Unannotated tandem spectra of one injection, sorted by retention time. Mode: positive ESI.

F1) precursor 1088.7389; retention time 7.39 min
M (5–25 %): 1084.7045, 971.6422, 908.5699, 694.9379, 678.1010, 666.7644, 654.4673, 630.6435, 572.3135, 566.9802, 538.4852, 524.4590, 521.6944, 508.1783, 505.1143, 446.2339, 350.8723, 312.7724, 300.2946, 299.2550 | S (> 25 %): 667.6415, 666.6460

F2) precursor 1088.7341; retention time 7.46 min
M (5–25 %): 824.9230, 739.9725, 668.6609, 668.6250, 664.5988, 627.1852, 592.3208, 578.9604, 560.8546, 537.4926, 524.4968, 510.4688, 509.4688, 430.9399, 392.1044, 327.1455, 300.2914, 299.2657, 298.9207, 183.9065 | S (> 25 %): 667.6506, 666.6426

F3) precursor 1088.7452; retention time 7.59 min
M (5–25 %): 1085.7668, 1036.1165, 908.7110, 854.2624, 669.6646, 668.6420, 668.5650, 667.6915, 666.7737, 649.6145, 648.6124, 593.5562, 523.4991, 523.4639, 496.4490, 486.6649, 435.2634, 420.9900, 321.0079, 282.2886 | S (> 25 %): 667.6330, 666.6393

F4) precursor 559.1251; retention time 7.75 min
W (≤ 5 %): 439.7409, 356.0767, 303.0553, 301.0487, 284.0406, 283.0438, 266.9923, 226.0315, 183.0637 | M (5–25 %): 523.2397, 470.3018, 358.0732, 357.0629, 312.0170, 302.0583, 299.0587, 287.0028, 268.9938, 227.0452, 226.0575, 224.0692 | S (> 25 %): 559.1313

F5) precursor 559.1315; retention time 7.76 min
W (≤ 5 %): 409.2251, 359.0511, 357.0691, 356.0698, 302.0684, 301.0480, 299.0568, 286.9962, 285.0005, 284.0434, 283.0467, 281.2595, 270.8921, 269.9243, 268.9870, 227.0253, 226.0538, 223.0585, 207.0279 | M (5–25 %): 358.0656, 225.0401 | S (> 25 %): 559.1247

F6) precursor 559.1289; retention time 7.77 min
W (≤ 5 %): 358.0186, 356.0703, 300.0609, 299.0928, 283.0606, 227.0425, 226.0579 | M (5–25 %): 357.0558, 357.0189, 355.0687, 302.0695, 301.0951, 299.0592, 287.0136, 285.0251, 285.0040, 282.0484, 268.9884, 267.0009, 225.0483, 223.0705 | S (> 25 %): 559.1263

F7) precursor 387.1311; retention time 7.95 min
M (5–25 %): 385.3109, 384.3205, 300.0724, 284.0464, 282.9516, 282.0510, 268.0054, 265.0142, 260.0803, 248.9937, 246.1585, 227.0961, 167.0314, 165.0802, 149.8180, 147.0799, 147.0613, 107.0867 | S (> 25 %): 299.0629, 281.0477, 167.0574, 149.0458

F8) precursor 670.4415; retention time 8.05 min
M (5–25 %): 667.2180, 652.2894, 647.6295, 644.5781, 623.0221, 622.9809, 606.0822, 589.0907, 555.1810, 549.5602, 416.9613, 391.3063, 368.9884, 300.2987, 283.2551, 263.2359, 218.0861, 182.9664, 171.0380, 157.0081 | S (> 25 %): 670.4476, 622.0297

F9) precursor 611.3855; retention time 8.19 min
M (5–25 %): 609.6487, 608.3247, 530.7521, 471.2762, 458.7087, 371.1603, 368.1490, 358.0850, 355.2311, 293.8996, 267.0061, 259.1604, 217.0857, 148.9611 | S (> 25 %): 611.3879

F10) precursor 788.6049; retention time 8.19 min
W (≤ 5 %): 700.4853, 185.0412 | M (5–25 %): 786.5788, 786.5212, 786.4674, 786.1373, 727.0122, 667.0754, 607.5496, 544.1117, 458.1952, 448.8778, 412.9920, 381.3383, 303.1343, 301.0668, 284.8138, 185.0701, 154.9774, 97.1035 | S (> 25 %): 184.0732

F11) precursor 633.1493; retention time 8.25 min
W (≤ 5 %): 371.0946, 302.0155, 292.0243, 268.9974, 242.8497 | M (5–25 %): 588.9959, 477.2502, 463.1573, 433.1846, 370.0657, 359.0368, 357.0657, 356.0743, 355.0613, 284.0018, 238.2494, 237.0001, 226.0422, 224.0765 | S (> 25 %): 633.1541

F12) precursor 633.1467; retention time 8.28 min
W (≤ 5 %): 371.0991, 361.0065, 358.0844, 358.0526, 356.0844, 356.0579, 355.0742, 355.0458, 341.0253, 300.0611, 299.0625, 287.0089, 285.0027, 283.0477, 282.0419, 281.0486, 225.0373 | M (5–25 %): 357.0676, 301.0614, 267.0032, 223.0639 | S (> 25 %): 633.1485

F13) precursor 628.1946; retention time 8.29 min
M (5–25 %): 429.0955, 372.1070, 371.1016, 358.0747, 356.0594, 355.0148, 303.0165, 301.0593, 298.0903, 281.0489, 268.0037, 167.0577, 138.8409 | S (> 25 %): 357.0599, 355.0692, 341.0107, 299.0639, 286.0113, 285.0101, 266.9956, 225.0407, 223.0614

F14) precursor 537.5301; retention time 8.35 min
W (≤ 5 %): 284.3276 | M (5–25 %): 479.2115, 472.0419, 409.8400, 353.1031, 347.7879, 334.2439, 299.3080, 292.7658, 289.2251, 285.3520, 283.3098, 282.2232, 282.1237, 281.2980, 254.2457, 251.9891 | S (> 25 %): 282.3062, 282.2737

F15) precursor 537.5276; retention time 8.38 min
W (≤ 5 %): 434.9672, 385.2527, 321.1554, 309.1327, 299.3234, 284.3088, 253.2542, 184.8732, 135.9738, 135.1010, 113.9779, 107.0941 | M (5–25 %): 519.5509, 363.8085, 299.2909, 283.3114, 283.2808, 283.2238, 281.3149, 281.2782, 276.8482 | S (> 25 %): 282.2800

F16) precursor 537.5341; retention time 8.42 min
W (≤ 5 %): 440.6901, 356.9485, 254.2721 | M (5–25 %): 301.2936, 299.3104, 283.2877, 283.2533, 281.7729, 281.2955, 256.2574, 184.8943 | S (> 25 %): 282.2872

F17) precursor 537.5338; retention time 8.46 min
W (≤ 5 %): 463.3488 | M (5–25 %): 310.3131, 299.3027, 283.2801, 281.3021 | S (> 25 %): 282.2785

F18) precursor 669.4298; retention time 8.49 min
M (5–25 %): 649.4116, 630.4666, 626.4670, 624.0933, 623.0151, 575.4988, 557.9945, 540.0031, 507.2800, 483.3425, 392.3170, 346.7843, 339.2757, 299.0586, 297.2971, 261.1671, 235.2351, 230.1450, 227.1219 | S (> 25 %): 669.4373, 622.0266, 284.8143

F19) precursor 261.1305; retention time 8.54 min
W (≤ 5 %): 221.0800 | M (5–25 %): 233.8955, 213.8663, 185.1001, 173.1095, 173.0773, 137.0573 | S (> 25 %): 261.1325

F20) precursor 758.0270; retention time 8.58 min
M (5–25 %): 750.5209, 739.5045, 723.1795, 717.0676, 688.0673, 614.2279, 613.2225, 604.5500, 575.7667, 536.8480, 473.2826, 371.7894, 327.2104, 320.2394, 255.1850, 193.1546, 190.0079, 176.1313, 124.9900, 117.0900 | S (> 25 %): 758.0291, 184.0748

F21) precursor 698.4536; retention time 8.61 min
M (5–25 %): 599.5219, 575.5104, 455.7725, 435.0276, 407.3470, 314.2355, 285.8150, 188.9032, 164.9247, 95.0858 | S (> 25 %): 698.4504, 597.4952, 577.4594, 576.4959, 489.8941, 398.3837, 395.1657, 346.7893, 261.0670, 235.1289, 190.9050, 167.0905

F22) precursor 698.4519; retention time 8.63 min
M (5–25 %): 696.4808, 638.1880, 597.5000, 576.4899, 575.5226, 504.3071, 442.6823, 416.2375, 415.2294, 407.4289, 360.0317, 355.0697, 344.7793, 343.1306, 332.0682, 324.9380, 237.9959, 225.0486, 190.9009, 117.0829 | S (> 25 %): 698.4550, 696.1009

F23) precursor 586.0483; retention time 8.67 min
M (5–25 %): 586.0447, 582.4015, 558.9937, 557.4651, 548.4636, 547.2303, 539.9768, 531.4381, 495.9953, 476.0147, 393.9813, 393.9525, 391.9713, 329.9578, 290.0009, 248.9791, 241.8847, 235.0476, 182.0775, 145.9948 | S (> 25 %): 558.0176, 455.9950

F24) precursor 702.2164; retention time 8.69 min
M (5–25 %): 430.0864, 429.0909, 373.0799, 371.1186, 371.0946, 360.0263, 357.0704, 300.0739, 298.0728, 297.0876, 287.0027, 286.0101, 285.0104, 281.0508, 267.0031 | S (> 25 %): 359.0315, 356.0723, 355.0714, 341.0208, 299.0593, 225.0452, 223.0627

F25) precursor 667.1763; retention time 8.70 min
M (5–25 %): 418.9930, 361.0223, 360.0291, 355.0873, 355.0663, 343.0038, 324.9746, 299.0603, 281.0483, 266.9989, 227.0214, 221.0763, 147.0661 | S (> 25 %): 429.0828, 359.0241, 342.0145, 341.0143, 285.0037, 239.0991, 225.0463, 167.0553, 149.0426

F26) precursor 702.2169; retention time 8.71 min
M (5–25 %): 429.0892, 372.1019, 371.1057, 360.0258, 342.0260, 301.0559, 297.0885, 286.0102, 285.0095, 281.0529, 266.9986, 225.0438, 224.0649, 207.0331, 167.0551 | S (> 25 %): 359.0244, 357.0693, 356.0739, 355.0702, 341.0170, 299.0610, 223.0629

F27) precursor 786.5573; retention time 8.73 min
M (5–25 %): 784.1075, 783.5422, 782.5416, 767.6729, 607.4213, 524.3762, 523.0284, 471.3541, 451.0063, 415.6957, 385.7433, 368.7520, 355.0849, 331.2047, 318.8660, 284.8147, 283.0893, 204.9873, 189.0564, 151.0737 | S (> 25 %): 786.5502, 184.0743

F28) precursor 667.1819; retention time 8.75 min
M (5–25 %): 623.0507, 540.0298, 539.9708, 477.9994, 400.9924, 361.0196, 360.0204, 359.0613, 359.0254, 355.0623, 355.0389, 342.0270, 341.0249, 340.0411, 299.0807, 282.2770, 250.0267, 204.1934, 193.8251, 167.0574, 148.9765 | S (> 25 %): 622.0334

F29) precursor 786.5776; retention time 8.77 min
M (5–25 %): 784.1934, 783.2183, 633.5778, 576.4898, 547.9949, 528.1359, 452.8949, 450.9408, 423.1046, 400.0175, 399.0425, 398.0707, 373.7763, 340.1581, 289.2068, 265.2513, 185.0696, 126.0812, 117.0976, 111.1083 | S (> 25 %): 786.5687, 184.0756

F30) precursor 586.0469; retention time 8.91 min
M (5–25 %): 583.3600, 583.2941, 560.0124, 559.0155, 493.9182, 475.9932, 455.9818, 447.1573, 394.0688, 346.7819, 331.9522, 290.9290, 284.2830, 264.9444, 234.0757, 211.1385, 208.9225, 204.9788, 196.0430, 171.9475 | S (> 25 %): 586.0502, 558.0227

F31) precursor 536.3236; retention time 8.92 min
M (5–25 %): 499.2848, 490.8040, 471.8148, 408.8216, 407.2807, 383.1778, 363.8104, 354.7630, 319.8194, 310.2954, 310.1187, 309.0435, 283.2986, 274.8253, 205.1955, 147.1348 | S (> 25 %): 365.1756, 365.1336, 309.1120, 309.0821, 282.2634, 253.0488

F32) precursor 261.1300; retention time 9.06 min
M (5–25 %): 242.1001, 210.8818, 200.0869, 184.0982, 174.1023, 171.0893, 166.0641, 150.1026, 134.9313, 101.1180 | S (> 25 %): 261.1309

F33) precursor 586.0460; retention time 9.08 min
M (5–25 %): 583.3955, 583.2641, 559.0262, 557.9799, 476.0023, 416.2214, 411.3755, 393.9647, 391.9674, 371.1687, 369.1996, 332.2843, 289.9350, 284.2820, 283.0994, 281.2637, 268.9835, 224.9109, 214.0182, 193.1944 | S (> 25 %): 558.0209, 456.0025

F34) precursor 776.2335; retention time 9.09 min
M (5–25 %): 445.1161, 429.0868, 372.0991, 360.0294, 357.0660, 342.0152, 341.0156, 301.0615, 300.0641, 297.0788, 286.0083, 285.0108, 266.9971, 225.0451, 167.0522 | S (> 25 %): 371.1011, 359.0288, 356.0681, 355.0683, 299.0593, 281.0511, 223.0623

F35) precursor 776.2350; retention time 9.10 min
M (5–25 %): 430.0895, 429.0877, 415.0354, 372.1025, 371.1001, 360.0267, 359.0245, 357.0663, 342.0202, 341.0169, 301.0568, 300.0589, 297.0783, 285.0073, 282.0524, 266.9955, 225.0438 | S (> 25 %): 356.0693, 355.0678, 299.0605, 281.0504, 223.0624

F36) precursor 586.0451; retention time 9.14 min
M (5–25 %): 582.5831, 559.0383, 494.0002, 455.9864, 399.0405, 356.9458, 351.9622, 330.3366, 328.8878, 290.9290, 283.2806, 270.0053, 260.1196, 245.9353, 227.9884, 212.9133, 206.9686, 178.0515, 167.9998, 150.0481 | S (> 25 %): 586.0455, 558.0138

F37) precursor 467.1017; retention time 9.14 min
W (≤ 5 %): 455.2638, 362.0350, 362.0059, 345.0172, 264.9939, 224.0690, 143.0701 | M (5–25 %): 464.2472, 351.0818, 344.0136, 320.9769, 273.2060 | S (> 25 %): 467.1026

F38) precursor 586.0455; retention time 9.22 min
M (5–25 %): 563.3724, 558.9983, 541.4378, 540.1592, 504.0042, 495.9872, 476.0056, 455.9762, 414.0034, 395.1613, 316.8956, 310.9517, 302.8245, 301.3103, 273.1280, 241.2079, 225.9371, 190.8987, 164.9476, 143.0701 | S (> 25 %): 586.0430, 558.0175

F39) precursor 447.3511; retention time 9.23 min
M (5–25 %): 445.3247, 445.2841, 401.2748, 397.0060, 391.2522, 361.0002, 359.0217, 342.0142, 341.0230, 331.3505, 275.8177, 275.0881, 267.1290, 267.0320, 255.1136, 247.0311, 246.1415, 225.0475, 215.1151, 172.0900, 158.9993 | S (> 25 %): 149.0213

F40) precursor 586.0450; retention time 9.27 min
M (5–25 %): 538.0070, 469.3251, 414.0738, 413.9787, 413.2619, 393.9774, 373.1219, 351.0083, 329.9590, 316.9484, 310.9362, 301.2140, 299.3114, 281.2960, 264.9454, 262.0077, 192.0709, 175.0263, 173.0796, 164.9555 | S (> 25 %): 558.0168, 475.9841

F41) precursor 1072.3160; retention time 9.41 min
M (5–25 %): 607.5941, 561.5482, 519.1354, 445.1158, 430.0963, 416.0388, 372.0886, 343.0060, 341.0298, 297.0772, 284.9878, 224.0624, 223.0579, 149.0439 | S (> 25 %): 429.0947, 371.0984, 359.0247, 358.0622, 357.0659, 356.0741, 355.0698, 299.0622

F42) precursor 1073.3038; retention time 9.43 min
M (5–25 %): 447.1158, 446.1223, 445.1573, 445.1108, 431.0954, 430.0837, 374.0825, 359.0948, 358.0605, 357.0621, 341.0296, 281.0395 | S (> 25 %): 429.0760, 373.0929, 372.1042, 371.1032, 359.0296, 356.0707, 355.0732, 300.0634, 299.0568, 285.0105

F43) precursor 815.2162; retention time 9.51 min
M (5–25 %): 429.0891, 418.9975, 415.0394, 360.0286, 359.0294, 357.0667, 342.0130, 341.0166, 286.0090, 285.0138, 266.9999, 240.0971, 225.0403, 167.0546, 149.0450, 147.0644 | S (> 25 %): 356.0670, 355.0701, 299.0606, 281.0509, 239.0964, 221.0855

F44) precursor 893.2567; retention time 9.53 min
M (5–25 %): 479.2919, 430.0946, 429.0865, 375.0697, 359.0236, 343.0070, 299.0624, 297.0787, 285.0019, 268.9727, 267.0073, 225.0802, 223.0661, 221.0898, 177.0647, 150.0414 | S (> 25 %): 415.0389, 357.0721, 356.0821, 355.0706, 341.0285, 281.0551

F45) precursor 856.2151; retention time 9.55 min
M (5–25 %): 689.0433, 579.1260, 447.1180, 371.1178, 361.0254, 359.9527, 359.0738, 345.9515, 345.0366, 337.0883, 301.0630, 299.0666, 287.0246, 282.8275, 269.0470, 266.9957, 227.0465, 165.0961 | S (> 25 %): 856.2219, 357.0632, 356.0698, 355.0685

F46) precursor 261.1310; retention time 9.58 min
W (≤ 5 %): 189.0853 | M (5–25 %): 259.2118, 251.8879, 229.1022, 203.1400, 156.0679 | S (> 25 %): 261.1296

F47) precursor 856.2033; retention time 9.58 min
S (> 25 %): 502.9896, 461.8496, 430.0820, 403.1585, 371.1076, 363.0122, 362.0009, 360.0210, 358.8051, 357.0647, 356.0616, 355.0718, 303.0080, 300.0553, 283.0685, 281.0585, 248.9945, 224.0609, 223.0578, 181.0776, 168.0682, 145.0804

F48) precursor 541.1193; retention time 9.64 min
M (5–25 %): 539.2942, 508.4585, 494.3092, 442.2885, 431.7676, 418.0217, 348.9986, 302.0518, 301.0640, 284.0366, 283.2649, 283.0496, 281.2872, 281.0401, 239.1020, 229.1616, 156.9958, 149.0427, 140.0930, 115.9625 | S (> 25 %): 541.1196, 299.0519

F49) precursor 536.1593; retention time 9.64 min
M (5–25 %): 453.7935, 426.7915, 408.7921, 364.7969, 345.9723, 344.9771, 327.9644, 326.9603, 319.7963, 318.8022, 318.7760, 283.0467, 282.0500, 207.0218, 168.0566, 149.0424, 147.0551 | S (> 25 %): 415.0406, 299.0621, 282.2754, 281.0459, 167.0564

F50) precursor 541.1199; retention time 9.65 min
W (≤ 5 %): 418.0402, 417.0246, 346.9704, 343.0154, 342.0276, 328.9631, 302.0564, 300.0688, 299.0615, 286.0028, 283.0508, 282.0541, 281.0529, 267.0064, 227.0373, 221.0829, 207.0296, 167.0514, 151.0497, 149.0433 | M (5–25 %): 301.0579 | S (> 25 %): 541.1177

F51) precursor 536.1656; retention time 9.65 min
M (5–25 %): 416.0325, 415.0362, 359.0236, 344.9724, 341.0159, 327.9607, 326.9668, 301.0583, 283.0502, 282.2794, 282.0497, 239.0940, 225.0409, 223.0601, 221.0806, 207.0315, 147.0650 | S (> 25 %): 300.0619, 299.0602, 281.0493, 167.0552, 149.0423

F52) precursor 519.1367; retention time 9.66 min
M (5–25 %): 360.0302, 359.0242, 345.9753, 344.9752, 327.9601, 301.0544, 283.0262, 282.0510, 265.0142, 239.0933, 225.0415, 221.0803, 207.0273, 168.0589, 150.0457, 147.0644 | S (> 25 %): 326.9623, 300.0602, 299.0595, 281.0504, 167.0546, 149.0431

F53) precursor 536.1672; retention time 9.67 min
M (5–25 %): 417.0414, 416.0358, 415.0388, 359.0284, 344.9800, 341.0109, 327.9713, 326.9662, 301.0616, 300.0654, 283.0436, 282.0515, 239.0974, 225.0436, 223.0635, 221.0869, 150.0447 | S (> 25 %): 299.0636, 281.0515, 167.0550, 149.0465, 147.0675

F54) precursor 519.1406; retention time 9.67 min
M (5–25 %): 346.9929, 345.9576, 344.9992, 344.9586, 341.0108, 327.9698, 285.0148, 283.0438, 283.0244, 282.9976, 282.0571, 239.0780, 226.0361, 225.0278, 223.0563, 147.0650 | S (> 25 %): 326.9550, 300.0649, 299.0586, 281.0510, 167.0653, 149.0390

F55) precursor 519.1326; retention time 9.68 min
M (5–25 %): 345.9370, 326.9785, 299.1206, 286.0000, 265.0303, 255.8217, 239.0960, 231.1167, 147.0639, 139.0205 | S (> 25 %): 415.0211, 359.0369, 344.9985, 344.9678, 301.0577, 300.0567, 299.0597, 283.0155, 281.0481, 268.9953, 167.0492, 149.0468

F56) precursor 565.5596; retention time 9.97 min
W (≤ 5 %): 333.0008, 312.3225, 282.1048, 281.2823, 212.0945, 181.9103, 170.0264, 134.1619 | M (5–25 %): 565.5562, 563.3689, 328.3372, 327.3354, 322.1611, 310.2223, 309.3346, 309.2432, 299.2995, 283.2726, 271.1053 | S (> 25 %): 311.3106, 310.3116, 282.2711

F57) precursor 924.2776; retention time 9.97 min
M (5–25 %): 445.1261, 431.0895, 430.0933, 372.1009, 360.0270, 357.0648, 342.0219, 300.0591, 299.0238, 285.0136, 281.0662, 281.0452, 267.0058, 223.0665, 167.0549 | S (> 25 %): 429.0905, 371.1035, 359.0226, 356.0658, 355.0724, 341.0137, 299.0574

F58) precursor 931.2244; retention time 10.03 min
M (5–25 %): 927.3321, 850.0709, 734.9595, 648.1017, 641.0060, 518.7578, 431.0891, 430.0817, 371.0964, 360.8722, 358.0643, 357.0628, 355.0710, 331.1099, 281.0493, 234.0733, 226.0415, 223.0624, 168.0589, 167.0520 | S (> 25 %): 931.2181, 929.2162

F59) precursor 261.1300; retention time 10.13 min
S (> 25 %): 246.9247, 227.0244, 219.1111, 200.8778, 185.8789, 180.1544, 158.0597, 138.9782, 115.9628

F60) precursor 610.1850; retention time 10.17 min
M (5–25 %): 418.9899, 415.0236, 400.9786, 357.0696, 356.0683, 344.9742, 326.9597, 301.0548, 300.0540, 286.0091, 282.0482, 281.0501, 267.9978, 167.0540, 149.0433, 147.0645 | S (> 25 %): 355.0711, 299.0610, 285.0027, 266.9961, 239.0892, 221.0813

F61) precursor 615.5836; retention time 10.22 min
M (5–25 %): 359.0774, 358.0731, 303.0451, 300.0629, 299.0671, 287.0006, 240.1015, 226.0537, 221.0779, 168.0541 | S (> 25 %): 615.5747, 357.0797, 356.0657, 355.0656, 286.0018, 284.9987, 267.0070, 242.0980, 239.0884, 223.0706, 167.0583, 149.0429

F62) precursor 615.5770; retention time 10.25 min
M (5–25 %): 516.9751, 358.0685, 358.0420, 355.0781, 355.0594, 328.9537, 328.1686, 302.0238, 300.0202, 299.0374, 285.0132, 241.0887, 223.0852, 222.0758, 175.0242, 158.9614, 157.0425, 151.0931, 150.0399, 150.0253 | S (> 25 %): 615.5756, 357.0786

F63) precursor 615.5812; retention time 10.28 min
M (5–25 %): 574.0657, 548.2165, 533.9989, 499.3407, 381.0445, 362.2406, 357.0638, 344.2404, 326.9664, 302.0445, 284.9935, 275.1366, 268.9965, 267.0446, 239.9398, 237.0747, 221.0850, 205.0290, 196.9467, 184.8819, 169.0543 | S (> 25 %): 615.5872

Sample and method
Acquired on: maXis
Sample: method: UPLC C18 reversed phase, maXis Q-TOF, ESI positive; run type: blank
Title: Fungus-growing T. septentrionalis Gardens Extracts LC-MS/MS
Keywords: Trachymyrmex septentrionalis
